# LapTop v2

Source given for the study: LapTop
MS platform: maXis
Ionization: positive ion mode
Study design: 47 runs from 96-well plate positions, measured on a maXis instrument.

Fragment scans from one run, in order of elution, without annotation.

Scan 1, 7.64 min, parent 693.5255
691.4435 [999]
505.3515 [904]
691.5073 [807]
437.2156 [716]
211.0934 [576]
227.1289 [526]
506.3553 [473]
125.0956 [361]
483.3683 [316]
209.0773 [200]
438.2137 [172]
504.3317 [153]
151.0740 [132]
193.0836 [128]
435.2028 [125]
171.1014 [117]
249.1061 [117]
503.3323 [112]
212.0968 [110]
507.3546 [102]
109.1015 [100]
435.2340 [100]
123.0820 [95]
228.1310 [89]
664.4412 [87]
484.3657 [85]
436.2335 [83]
519.3943 [82]

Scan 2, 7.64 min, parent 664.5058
661.4639 [999]
662.4533 [632]
661.3595 [324]
662.3662 [278]
413.2194 [229]
479.3456 [220]
211.0970 [218]
410.2866 [215]
209.1157 [210]
407.2351 [191]
125.0978 [174]
607.4193 [166]
632.3788 [163]
184.1036 [161]
297.2490 [161]
547.3580 [161]
629.0479 [161]
344.1491 [153]
549.3527 [153]
645.4625 [153]
159.1150 [150]
179.1645 [147]
276.1580 [147]
290.2182 [147]
361.2257 [147]
491.3390 [147]
149.0891 [144]
234.2238 [144]

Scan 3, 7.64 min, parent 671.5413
227.1288 [999]
171.1031 [506]
397.2194 [440]
483.3695 [314]
125.0973 [300]
415.2333 [265]
228.1331 [241]
484.3679 [222]
417.2227 [191]
653.4638 [190]
189.1128 [170]
97.1000 [162]
668.4763 [153]
416.2369 [150]
239.2381 [126]
654.4784 [122]
361.2349 [116]
245.1426 [114]
107.0889 [109]
317.1944 [98]
153.0919 [97]
465.3470 [97]
307.1456 [93]
172.1065 [92]
669.5044 [85]
417.1834 [84]
605.3914 [83]
669.4505 [83]

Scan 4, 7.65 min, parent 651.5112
649.4274 [999]
649.5121 [578]
648.4306 [398]
351.1827 [352]
149.0983 [310]
393.2299 [279]
585.4069 [268]
395.2036 [256]
491.3340 [256]
271.1579 [222]
340.1142 [218]
505.3442 [218]
97.1003 [207]
127.1120 [207]
407.2592 [207]
133.1020 [203]
263.1205 [203]
337.1629 [199]
77.0823 [195]
107.0529 [195]
125.0946 [195]
537.5419 [195]
649.9125 [195]
197.0814 [191]
378.2706 [191]
585.3690 [191]
314.2644 [188]
531.3358 [188]

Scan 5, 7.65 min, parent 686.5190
683.4805 [999]
683.4411 [917]
684.4490 [568]
684.4839 [535]
386.2437 [524]
385.2370 [475]
209.0814 [442]
333.1738 [415]
361.2049 [399]
533.3807 [393]
451.3302 [355]
333.1360 [322]
440.0877 [317]
267.0704 [306]
554.5344 [306]
435.2016 [300]
215.1806 [295]
654.4646 [295]
580.4256 [289]
341.2704 [284]
479.3511 [284]
570.2945 [284]
379.2730 [278]
486.5573 [278]
462.4706 [273]
653.4641 [273]
243.1881 [268]
349.1956 [268]

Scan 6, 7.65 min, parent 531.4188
249.1098 [999]
289.1376 [609]
208.1076 [581]
211.9925 [504]
275.1444 [504]
171.1196 [495]
379.3117 [485]
195.1377 [457]
463.3349 [428]
516.3804 [419]
159.1074 [409]
341.2961 [409]
394.3135 [400]
487.3076 [400]
219.0247 [390]
449.3047 [390]
251.1383 [381]
341.1749 [381]
101.1153 [371]
193.0875 [371]
529.4283 [371]
394.2858 [361]
513.3077 [361]
235.0981 [342]
307.2083 [342]
381.3632 [342]
475.3454 [342]
507.8081 [342]

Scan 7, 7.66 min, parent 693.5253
505.3493 [999]
437.2141 [670]
211.0945 [496]
506.3533 [318]
691.4786 [305]
125.0961 [238]
227.1273 [227]
97.1019 [194]
483.3648 [190]
171.1015 [146]
507.3644 [136]
438.2130 [118]
153.0907 [85]
690.4711 [78]
107.0870 [76]
484.3778 [75]
415.2336 [70]
249.1107 [67]
123.0772 [67]
689.4720 [63]
438.2775 [59]
509.3848 [59]
409.2570 [57]
435.2303 [56]
228.1294 [53]
416.2291 [51]
109.0996 [51]
251.1249 [51]

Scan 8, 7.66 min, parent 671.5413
227.1281 [999]
125.0972 [507]
171.1007 [505]
397.2210 [415]
415.2342 [383]
483.3672 [339]
653.4614 [282]
228.1322 [257]
401.2274 [201]
107.0866 [191]
484.3759 [179]
669.4414 [164]
655.4758 [159]
126.0989 [151]
153.0930 [146]
654.4729 [146]
135.0795 [142]
668.4965 [134]
419.2386 [129]
398.2212 [126]
465.3817 [122]
189.1123 [120]
417.2224 [107]
97.1000 [103]
625.4373 [98]
642.9207 [98]
416.2318 [97]
245.1347 [96]

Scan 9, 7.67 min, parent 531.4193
529.3962 [999]
252.1541 [821]
331.1815 [808]
158.9760 [794]
273.1032 [712]
458.3320 [712]
321.1299 [684]
394.2934 [657]
161.0674 [616]
174.0853 [616]
378.7156 [616]
447.3607 [616]
131.0885 [602]
147.1168 [602]
161.0927 [602]
177.1262 [602]
209.1192 [602]
241.1554 [602]
467.2426 [602]
219.0946 [589]
76.9200 [575]
194.9683 [575]
372.6797 [575]
486.8689 [575]
96.1021 [561]
237.1087 [561]
522.3898 [561]
268.1603 [547]

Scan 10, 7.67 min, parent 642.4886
317.1731 [999]
639.4288 [707]
640.4335 [556]
347.2207 [479]
639.4649 [431]
313.2699 [414]
319.1959 [353]
318.1715 [297]
344.2359 [284]
383.2491 [284]
343.2273 [272]
496.1135 [256]
98.1067 [248]
305.1714 [248]
609.1681 [248]
534.3045 [244]
261.1177 [236]
369.2442 [232]
497.3056 [232]
543.4318 [227]
166.0903 [223]
585.2793 [223]
636.1702 [223]
295.1990 [215]
367.2095 [215]
631.0795 [215]
639.5400 [215]
359.2028 [211]

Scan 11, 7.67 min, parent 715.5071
233.0787 [999]
531.3679 [946]
713.5162 [912]
171.1044 [799]
713.4576 [746]
401.2294 [739]
227.1288 [653]
433.2206 [620]
509.3706 [600]
307.1790 [586]
463.2527 [546]
249.1115 [526]
209.0816 [506]
527.3420 [506]
431.2703 [493]
545.3335 [493]
493.3267 [486]
197.0061 [453]
713.4788 [453]
713.4934 [453]
529.3474 [446]
545.3685 [446]
563.3695 [440]
227.1656 [413]
95.0856 [400]
634.4509 [400]
153.0928 [393]
194.1279 [393]

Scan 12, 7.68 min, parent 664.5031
661.4519 [999]
662.4640 [685]
211.0952 [292]
407.2003 [190]
361.2345 [175]
351.2122 [164]
365.1365 [161]
353.2254 [152]
465.2074 [146]
153.1027 [144]
149.1337 [141]
598.8757 [141]
407.3275 [137]
662.9158 [137]
206.0845 [130]
209.1273 [130]
478.3722 [130]
223.1448 [128]
167.1479 [126]
605.4193 [126]
353.9496 [124]
379.2494 [124]
319.1942 [122]
335.1742 [119]
123.0401 [117]
621.6089 [117]
394.2214 [115]
660.9339 [115]

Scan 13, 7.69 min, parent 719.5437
437.2126 [999]
531.3655 [992]
717.4896 [776]
267.1238 [517]
211.0951 [451]
715.4692 [349]
532.3741 [336]
249.1060 [320]
417.2316 [315]
171.1013 [299]
477.3536 [281]
233.0748 [254]
239.0969 [218]
375.2154 [215]
295.1499 [212]
509.3772 [212]
125.0920 [207]
445.2516 [199]
663.4586 [197]
95.0852 [194]
676.4602 [194]
212.0996 [189]
391.2523 [189]
461.2441 [189]
337.1036 [178]
438.2134 [178]
533.3734 [173]
620.4037 [173]

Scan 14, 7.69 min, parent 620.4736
617.4351 [999]
618.4314 [801]
477.3507 [513]
367.2140 [339]
533.3865 [315]
463.3284 [280]
363.2006 [268]
335.1836 [239]
551.4000 [227]
309.2086 [215]
524.3660 [212]
365.2254 [209]
291.1930 [206]
347.2180 [197]
413.2563 [194]
313.2745 [192]
125.1022 [180]
319.2474 [180]
617.9478 [180]
267.7565 [177]
317.1960 [177]
349.2151 [177]
165.1331 [174]
293.2035 [174]
365.2712 [174]
176.1350 [171]
395.2774 [171]
585.7120 [165]

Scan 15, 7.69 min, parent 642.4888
317.1699 [999]
639.4564 [428]
640.4589 [341]
347.2171 [300]
345.2035 [222]
319.1891 [213]
343.2251 [213]
313.2769 [208]
573.3726 [187]
262.1086 [181]
318.1707 [178]
449.3382 [178]
52.0281 [171]
477.3109 [167]
639.5179 [165]
361.1929 [155]
573.4424 [155]
528.3421 [151]
305.1689 [149]
417.2207 [146]
618.4000 [142]
638.5192 [142]
341.1637 [137]
596.3427 [137]
440.3754 [135]
248.7991 [133]
315.1589 [130]
151.1014 [128]

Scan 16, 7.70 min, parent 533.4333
531.3635 [999]
277.1440 [306]
329.2426 [163]
139.1102 [146]
265.1629 [144]
395.1904 [136]
109.0683 [130]
236.2794 [130]
275.1292 [130]
517.3432 [128]
531.6896 [125]
214.1462 [123]
481.2511 [123]
495.3383 [120]
531.7244 [120]
287.1368 [117]
133.0217 [115]
295.9783 [115]
203.1205 [112]
406.7857 [112]
512.3934 [112]
305.1344 [109]
463.3390 [109]
516.3859 [109]
530.4010 [109]
135.0798 [107]
183.1227 [104]
524.1271 [104]

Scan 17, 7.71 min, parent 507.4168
505.3459 [999]
195.0992 [524]
251.1302 [481]
386.2597 [351]
434.3056 [308]
151.1404 [302]
445.3716 [296]
130.0839 [290]
149.0962 [290]
310.2092 [290]
411.2534 [290]
368.8961 [284]
184.9002 [278]
150.1007 [271]
274.1291 [271]
465.3268 [271]
490.3671 [271]
310.1706 [265]
316.1387 [265]
449.9070 [265]
98.0671 [259]
267.1538 [259]
505.8466 [259]
313.2664 [253]
311.2888 [247]
109.1056 [241]
119.0864 [228]
124.9353 [228]

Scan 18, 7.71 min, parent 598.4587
317.1751 [999]
595.4208 [958]
595.3655 [886]
401.2203 [731]
596.4367 [711]
452.3145 [618]
587.4067 [618]
149.1303 [608]
261.1545 [608]
554.3558 [608]
476.2600 [597]
594.4108 [566]
576.0352 [556]
596.4042 [556]
159.0797 [536]
410.3425 [536]
173.0778 [505]
596.6578 [494]
153.0950 [484]
313.2109 [484]
147.1166 [474]
280.2738 [474]
372.3261 [474]
387.9146 [474]
507.3684 [474]
199.1075 [463]
345.1917 [463]

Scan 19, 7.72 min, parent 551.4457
549.3746 [999]
209.0738 [174]
111.1192 [167]
211.0921 [144]
341.2966 [139]
107.0999 [105]
307.2047 [103]
179.0685 [101]
194.0750 [96]
268.1631 [92]
292.7778 [92]
548.4052 [92]
313.1370 [91]
343.2673 [91]
120.0845 [87]
175.0045 [87]
217.1597 [87]
449.1819 [85]
195.0597 [84]
231.1024 [84]
315.1530 [84]
279.1596 [82]
393.3069 [82]
507.3550 [82]
249.2696 [78]
446.7240 [78]
101.0572 [76]
201.1301 [76]

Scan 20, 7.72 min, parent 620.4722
617.4369 [999]
618.4397 [698]
361.1976 [422]
397.3838 [248]
363.2530 [209]
449.3391 [187]
363.2185 [174]
313.2653 [172]
503.3184 [164]
191.1414 [161]
186.0810 [151]
364.2570 [146]
618.9089 [142]
464.3407 [133]
337.1534 [127]
115.9778 [123]
265.1054 [123]
143.0822 [121]
88.8688 [116]
144.0837 [116]
111.0375 [114]
119.9647 [114]
240.0970 [114]
553.3777 [112]
306.1458 [110]
155.1044 [108]
261.2141 [108]
263.1105 [108]

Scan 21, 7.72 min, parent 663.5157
661.4626 [999]
407.2058 [754]
209.0780 [489]
361.2359 [336]
409.2238 [327]
210.0828 [301]
407.2324 [301]
598.4053 [301]
477.3505 [286]
505.3489 [280]
351.2074 [265]
660.4337 [259]
261.1531 [256]
391.2293 [256]
377.1842 [239]
447.3084 [227]
211.0943 [218]
388.2476 [212]
319.1897 [200]
400.4373 [200]
503.3095 [195]
598.9089 [195]
351.1780 [189]
456.3852 [189]
287.1433 [180]
643.4071 [180]
599.4151 [177]
660.4753 [177]

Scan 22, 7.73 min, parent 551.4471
549.3754 [999]
211.0947 [502]
267.1220 [349]
341.3084 [211]
548.3646 [165]
91.0537 [162]
421.7560 [145]
126.0648 [138]
283.2110 [138]
304.7383 [136]
292.1554 [131]
123.0796 [126]
171.1016 [126]
368.7280 [124]
451.3338 [124]
95.0890 [121]
210.0770 [121]
226.9495 [121]
437.2883 [121]
179.0631 [119]
273.1093 [119]
101.0832 [116]
135.1191 [116]
299.9942 [116]
294.1409 [114]
399.3120 [114]
95.9558 [112]
431.2878 [112]

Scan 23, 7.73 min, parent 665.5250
663.4780 [999]
409.2184 [406]
477.3483 [336]
505.3529 [275]
211.0961 [272]
209.0759 [241]
407.2351 [176]
171.1029 [167]
351.2124 [157]
227.1280 [156]
456.3786 [156]
387.2431 [146]
455.3779 [144]
662.4581 [124]
506.3536 [114]
317.2067 [113]
125.0944 [104]
97.0979 [97]
599.4053 [93]
505.3979 [90]
662.9256 [90]
602.3885 [88]
239.2319 [85]
663.0359 [85]
313.2679 [79]
483.3788 [77]
223.1342 [76]
503.3279 [74]

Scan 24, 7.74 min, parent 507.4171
505.3541 [999]
251.1127 [446]
486.3286 [355]
504.3960 [319]
159.1223 [295]
262.1469 [295]
107.0877 [289]
170.0965 [283]
251.1411 [283]
121.1043 [277]
133.1018 [277]
169.0451 [265]
465.3740 [265]
145.1048 [259]
229.1326 [259]
258.2816 [259]
263.0460 [259]
183.0580 [253]
456.2901 [253]
139.0467 [247]
189.1112 [241]
223.1223 [241]
445.2877 [241]
366.2007 [235]
237.1512 [229]
373.3051 [229]
314.2781 [223]
321.7675 [223]

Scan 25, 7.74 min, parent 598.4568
595.3966 [999]
347.1629 [822]
533.3809 [770]
273.1455 [759]
319.1512 [739]
333.1997 [728]
409.3470 [728]
345.1999 [707]
371.2831 [676]
552.3572 [635]
290.9534 [603]
299.1618 [593]
128.9230 [583]
135.0783 [583]
439.3574 [572]
324.1906 [562]
335.2432 [562]
399.0974 [551]
256.9124 [541]
229.1898 [531]
473.6598 [531]
163.0696 [520]
276.1696 [520]
283.2177 [520]
343.2086 [520]
112.0792 [510]
469.3677 [510]
527.3856 [510]

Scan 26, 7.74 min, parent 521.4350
519.3642 [999]
209.1162 [765]
313.2654 [699]
210.1166 [433]
518.3763 [366]
197.0253 [327]
345.2415 [311]
360.9304 [311]
184.8785 [289]
283.1575 [277]
265.1094 [266]
487.3860 [266]
93.9194 [261]
187.1186 [255]
191.1111 [255]
200.1498 [255]
263.1234 [255]
489.0513 [255]
519.6883 [255]
262.1437 [250]
431.3373 [244]
439.3491 [244]
481.2986 [244]
512.7891 [244]
211.0899 [239]
453.2792 [239]
459.3109 [227]
135.0867 [216]

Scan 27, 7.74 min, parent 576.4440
573.4025 [999]
574.4182 [725]
574.3852 [509]
233.0765 [411]
321.1698 [351]
317.1750 [342]
507.3699 [265]
289.0970 [185]
319.1651 [173]
573.0371 [173]
289.1022 [153]
318.1793 [153]
297.2023 [137]
573.4800 [137]
163.1077 [135]
277.2392 [130]
247.1643 [128]
564.5487 [128]
237.0746 [123]
254.1311 [123]
557.4361 [123]
183.1037 [121]
211.0968 [121]
261.1401 [116]
307.1163 [116]
465.2324 [116]
149.0234 [114]
166.0824 [112]

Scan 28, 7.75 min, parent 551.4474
549.3774 [999]
211.0977 [533]
549.4539 [309]
521.3671 [305]
149.0113 [264]
409.4851 [264]
213.0911 [255]
87.0449 [251]
138.1412 [251]
237.1145 [237]
125.0999 [233]
198.1267 [229]
349.1953 [229]
361.2668 [224]
131.0838 [220]
140.0851 [220]
149.0938 [220]
185.1951 [220]
96.0922 [215]
121.0978 [215]
121.9549 [215]
177.0938 [215]
265.1077 [215]
193.0459 [210]
546.7460 [210]
268.1227 [206]
363.2917 [206]
385.3537 [206]

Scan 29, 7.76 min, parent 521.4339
519.3668 [999]
209.1143 [560]
131.0929 [319]
184.8940 [314]
159.1073 [261]
158.1031 [256]
451.3551 [256]
76.9513 [232]
217.1597 [232]
251.1444 [222]
321.1865 [222]
327.2232 [222]
119.0949 [217]
210.1171 [217]
464.2637 [217]
480.0737 [212]
190.0927 [208]
265.1365 [208]
519.2851 [208]
243.1634 [203]
115.0545 [198]
263.1525 [198]
466.6748 [198]
427.3325 [193]
445.0361 [188]
459.3708 [188]
455.3585 [183]
245.1209 [179]

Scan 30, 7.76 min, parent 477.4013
153.0541 [999]
475.3376 [799]
301.7155 [485]
365.1970 [471]
417.2993 [435]
121.0672 [414]
233.1263 [364]
459.1449 [357]
292.6894 [343]
475.4143 [335]
366.2230 [328]
225.8993 [321]
323.2068 [321]
417.2109 [321]
305.1619 [300]
434.3617 [300]
275.1474 [292]
421.1316 [292]
221.1219 [285]
182.9689 [264]
431.3003 [257]
257.9143 [250]
275.1210 [250]
362.2237 [243]
135.0406 [235]
251.1349 [235]
475.6658 [235]
191.1057 [228]

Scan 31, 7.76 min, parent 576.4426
573.3844 [999]
574.4095 [999]
317.1732 [841]
233.0786 [691]
508.3634 [414]
211.0910 [367]
319.1537 [367]
507.3707 [346]
574.8887 [337]
319.1888 [320]
333.2398 [295]
321.1665 [290]
574.5572 [290]
574.7285 [286]
318.1745 [265]
110.0966 [260]
211.1449 [243]
527.7980 [239]
175.1151 [235]
518.4471 [231]
540.3482 [226]
334.2352 [222]
556.4648 [218]
302.2096 [213]
305.1898 [213]
194.0834 [209]
205.1012 [209]
251.1444 [209]

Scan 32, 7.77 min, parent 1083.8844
333.1629 [999]
587.4108 [978]
551.3904 [936]
592.4382 [895]
233.1189 [875]
226.9489 [853]
1079.6880 [791]
561.4153 [770]
759.4951 [739]
589.3972 [718]
617.4628 [697]
1081.7567 [687]
585.3677 [666]
575.3862 [656]
660.3646 [604]
1004.6563 [593]
739.4996 [583]
744.3853 [583]
1080.6750 [583]
336.1939 [572]
559.4174 [562]
676.3733 [562]
295.1542 [552]
478.3412 [552]
517.3776 [541]
191.1854 [531]
334.2061 [531]
619.4638 [531]

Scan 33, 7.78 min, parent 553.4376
551.3887 [999]
550.3815 [164]
295.1475 [132]
551.0340 [107]
483.3590 [105]
135.0863 [90]
137.0583 [83]
188.1457 [83]
271.0882 [80]
211.1004 [79]
341.3013 [79]
333.2036 [76]
513.3751 [76]
311.2575 [75]
111.0774 [73]
227.1355 [73]
391.2826 [73]
293.2852 [72]
362.2050 [72]
523.4581 [72]
195.1015 [71]
217.9371 [71]
339.1319 [67]
518.4604 [67]

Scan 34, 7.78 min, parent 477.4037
474.3789 [999]
475.3320 [999]
125.0614 [872]
133.1088 [872]
307.1454 [841]
153.0579 [809]
222.1137 [777]
431.3501 [777]
171.0705 [745]
236.1480 [745]
401.7439 [729]
195.0959 [682]
221.1121 [666]
365.1890 [650]
193.1289 [634]
251.1287 [618]
474.3466 [618]
173.1628 [603]
303.8540 [603]
191.1058 [587]
431.2840 [571]
139.8970 [555]
429.1475 [539]
105.0705 [523]
221.0333 [523]
475.4016 [523]
419.0938 [476]
165.0922 [428]

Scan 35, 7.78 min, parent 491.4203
235.1307 [999]
489.3596 [182]
236.1328 [134]
144.0934 [81]
64.9201 [79]
107.0861 [78]
149.1279 [78]
261.1629 [75]
270.8369 [75]
133.1088 [71]
229.9764 [70]
277.2163 [70]
249.1442 [68]
220.0912 [67]
489.2452 [67]
151.1209 [65]
177.0917 [65]
435.2742 [64]
432.4613 [61]
207.1047 [60]
267.1548 [60]
281.0536 [58]
189.0469 [57]
237.1391 [56]
375.2791 [56]
449.3677 [56]
450.3419 [56]
163.0748 [54]

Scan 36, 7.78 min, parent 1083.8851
1081.7437 [999]
226.9507 [842]
577.4025 [753]
617.4311 [716]
361.1914 [671]
659.4391 [559]
561.4203 [551]
217.0719 [492]
589.4059 [492]
1080.7423 [492]
516.4028 [462]
495.2985 [432]
305.1448 [425]
633.4391 [425]
341.0278 [417]
411.2779 [410]
533.3874 [410]
731.4406 [410]
109.0662 [403]
289.1385 [403]
333.1795 [403]
479.2900 [403]
1048.5536 [395]
587.3937 [387]
613.4095 [387]
573.4048 [380]
657.4360 [380]
680.3912 [380]

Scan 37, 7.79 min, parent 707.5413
705.4856 [999]
704.5114 [311]
505.3542 [294]
211.0960 [281]
451.2348 [259]
447.2865 [200]
506.3490 [195]
365.1374 [192]
519.3536 [185]
535.4092 [185]
704.4666 [165]
225.1070 [160]
422.2327 [160]
704.9689 [146]
376.2042 [143]
379.2457 [143]
423.2741 [143]
643.4581 [143]
185.1196 [141]
703.4794 [141]
199.0347 [138]
111.8857 [136]
291.1427 [136]
565.9432 [136]
461.3165 [133]
283.1121 [131]
263.1236 [128]
452.2618 [128]

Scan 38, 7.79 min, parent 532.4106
251.1361 [999]
277.1380 [999]
530.4468 [691]
226.9545 [581]
144.0815 [572]
193.0847 [564]
188.2166 [555]
176.0796 [529]
494.7145 [512]
155.1095 [504]
155.0278 [495]
176.1376 [495]
494.4624 [487]
466.4345 [452]
475.2758 [452]
193.1123 [444]
495.8253 [444]
218.0017 [427]
291.1640 [427]
529.3444 [427]
181.0833 [418]
181.1074 [418]
365.3415 [418]
529.8090 [418]
137.1330 [410]
261.1436 [410]
463.3494 [410]
153.0361 [401]

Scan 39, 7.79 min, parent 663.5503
661.4601 [999]
353.1842 [353]
409.2545 [350]
407.2355 [330]
659.4836 [319]
405.2227 [289]
409.2179 [258]
165.0871 [228]
353.2258 [228]
660.4601 [218]
631.9536 [214]
191.0701 [197]
195.1098 [197]
389.2250 [190]
370.2649 [187]
406.2292 [187]
455.3748 [187]
111.1193 [184]
277.1534 [180]
333.1964 [177]
361.2376 [177]
405.1905 [177]
153.0853 [173]
281.1936 [173]
445.6700 [173]
533.3727 [173]
598.3888 [173]
139.0773 [170]

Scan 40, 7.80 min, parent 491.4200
235.1309 [999]
236.1316 [264]
233.1145 [137]
475.3490 [79]
489.3488 [78]
347.2840 [76]
113.0603 [75]
119.1027 [72]
233.8767 [65]
161.9517 [62]
234.9575 [62]
423.2437 [62]
175.1123 [61]
269.0332 [56]
453.3341 [56]
121.0956 [54]
411.3138 [54]
239.0689 [53]
488.3412 [53]
223.0898 [52]
231.1296 [52]
231.9617 [52]
361.2780 [52]
422.8797 [52]
151.1110 [50]
161.0949 [50]
223.1787 [50]
459.1958 [50]

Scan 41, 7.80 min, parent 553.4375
551.3914 [999]
550.3756 [418]
550.6999 [269]
259.1676 [208]
301.1767 [191]
551.0482 [191]
488.4929 [185]
285.0075 [182]
231.0933 [178]
219.8197 [175]
260.1320 [175]
315.9972 [172]
225.0989 [165]
325.2440 [165]
550.0233 [162]
239.1027 [159]
229.1416 [156]
147.1210 [152]
163.1255 [149]
184.8920 [149]
267.1220 [149]
551.7182 [149]
299.0753 [146]
507.3862 [146]
550.6254 [146]
125.0954 [143]
151.1110 [143]
253.0860 [143]

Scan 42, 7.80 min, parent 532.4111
277.1413 [999]
532.4095 [677]
530.4160 [519]
249.1096 [506]
529.3789 [506]
497.4289 [443]
177.0677 [386]
325.2906 [380]
439.3209 [373]
486.3373 [360]
342.2514 [354]
397.3870 [354]
127.0714 [329]
251.1223 [329]
275.1285 [329]
483.9808 [310]
501.2727 [304]
489.3133 [297]
167.0807 [291]
213.1548 [291]
287.1668 [291]
432.4820 [291]
495.3997 [285]
117.0919 [278]
326.2022 [278]
339.2927 [278]
365.2765 [278]
133.1029 [272]

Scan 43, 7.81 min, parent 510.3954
467.3472 [999]
508.3629 [769]
507.3708 [556]
507.4379 [470]
439.3156 [368]
183.0579 [347]
189.1752 [347]
469.3695 [321]
225.1198 [315]
468.3539 [294]
189.1233 [288]
315.3789 [288]
232.1071 [283]
208.1016 [278]
403.2595 [278]
309.1208 [272]
161.1025 [267]
236.9674 [267]
167.0268 [256]
175.1123 [256]
217.1772 [256]
291.2350 [256]
339.2854 [256]
480.9670 [256]
380.1792 [251]
451.3886 [251]
443.3636 [246]
238.8046 [240]

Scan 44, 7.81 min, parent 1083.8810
617.4319 [999]
1081.7483 [904]
226.9527 [802]
615.5671 [766]
589.3965 [721]
617.3890 [634]
1080.7477 [605]
467.3452 [554]
1079.7628 [503]
587.3893 [474]
597.3013 [474]
115.1120 [459]
620.4086 [452]
1081.6372 [452]
573.4326 [445]
573.3963 [430]
191.1303 [423]
1079.7125 [423]
550.3878 [415]
139.1171 [408]
619.4389 [401]
118.9714 [379]
493.3217 [372]
1041.6482 [372]
483.8846 [365]
505.1401 [365]
516.3435 [365]
175.1650 [357]

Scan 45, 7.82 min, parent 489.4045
233.1154 [999]
234.1172 [167]
235.1302 [65]
487.3256 [39]
487.3612 [29]
379.2533 [26]
161.0874 [24]
166.9292 [22]
88.8819 [21]
117.0661 [21]
233.0079 [19]
93.0849 [18]
149.1351 [18]
232.8834 [18]
215.1162 [18]
100.0543 [18]
224.2109 [18]
48.0741 [17]
231.0904 [17]
97.9864 [17]
486.3463 [17]
109.0984 [16]
177.0916 [16]
175.1177 [16]
177.1286 [16]
177.1710 [16]
333.0910 [16]
162.1366 [16]

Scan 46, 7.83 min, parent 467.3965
465.3383 [999]
370.2073 [982]
406.3644 [911]
325.0219 [894]
424.3108 [894]
465.2283 [859]
463.8782 [824]
135.1076 [771]
224.1394 [719]
137.0911 [701]
316.3333 [701]
465.2828 [701]
273.1456 [666]
464.3537 [631]
352.7306 [614]
465.3745 [614]
117.0166 [578]
400.2823 [578]
290.2010 [561]
290.1231 [543]
451.3213 [543]
161.1278 [491]
234.0015 [491]
393.0624 [491]
427.9905 [421]
464.3141 [403]
129.9865 [386]
339.2673 [386]

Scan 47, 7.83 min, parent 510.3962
467.3511 [999]
468.3519 [558]
469.3748 [282]
507.3670 [255]
467.4226 [247]
508.3428 [213]
443.2966 [189]
468.4189 [189]
167.1065 [174]
184.0818 [135]
331.8944 [122]
167.0885 [120]
94.9398 [118]
176.0452 [118]
429.2928 [118]
464.8123 [118]
149.0574 [115]
223.0927 [115]
322.3886 [115]
151.1428 [113]
158.9618 [113]
187.1541 [113]
150.1007 [108]
419.2484 [108]
165.0922 [105]
231.1086 [105]
95.0968 [103]
267.1612 [100]

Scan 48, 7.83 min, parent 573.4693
317.1735 [999]
318.1691 [325]
319.1764 [322]
571.3946 [272]
489.3297 [269]
320.1872 [236]
205.1234 [216]
299.1648 [214]
158.9844 [183]
261.1125 [175]
422.2872 [169]
315.1589 [166]
321.1654 [166]
185.1545 [144]
231.7438 [142]
293.1386 [133]
361.2441 [130]
147.1143 [128]
334.2388 [128]
561.2598 [128]
145.0162 [125]
160.9714 [125]
262.1078 [125]
293.1863 [125]
157.1095 [122]
289.1653 [122]
308.2057 [122]
346.2103 [122]

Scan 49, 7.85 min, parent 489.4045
233.1151 [999]
234.1190 [149]
235.1295 [110]
133.1204 [27]
187.1707 [26]
63.0259 [25]
225.0935 [25]
271.1581 [24]
130.0774 [24]
236.2125 [24]
295.2299 [23]
106.0185 [23]
445.3222 [23]
236.1432 [23]
207.1107 [22]
471.3396 [22]
142.0789 [21]
200.0715 [21]
105.0751 [20]
155.0676 [20]
189.1319 [20]
325.6752 [20]
486.7858 [20]
239.0941 [19]
315.6587 [19]
316.2879 [19]
429.3284 [19]
441.3279 [19]

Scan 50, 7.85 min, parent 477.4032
475.3180 [999]
194.0366 [756]
347.7444 [731]
247.2867 [597]
290.1067 [597]
353.3365 [597]
301.0117 [585]
184.0849 [560]
316.2384 [549]
364.4265 [536]
114.0629 [512]
135.1795 [512]
322.9607 [512]
428.0859 [500]
408.1107 [475]
339.2642 [463]
452.0913 [463]
432.3259 [451]
250.0839 [439]
219.1044 [414]
464.4017 [414]
264.2056 [402]
267.1584 [390]
279.2167 [378]
293.1664 [378]
442.0342 [365]
475.0424 [353]

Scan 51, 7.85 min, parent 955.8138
233.1147 [999]
489.3557 [719]
953.6768 [696]
491.3704 [407]
490.3535 [347]
234.1188 [198]
477.3589 [177]
952.6442 [125]
492.3663 [113]
263.1691 [85]
629.3746 [84]
675.3794 [80]
235.1286 [68]
223.1406 [63]
243.0646 [63]
559.3121 [63]
203.1066 [61]
227.1268 [61]
239.2478 [61]
234.1617 [60]
951.6059 [60]
647.4178 [58]
673.3576 [58]
236.1239 [57]
657.4308 [57]
475.1767 [56]
700.3627 [56]
247.1335 [54]
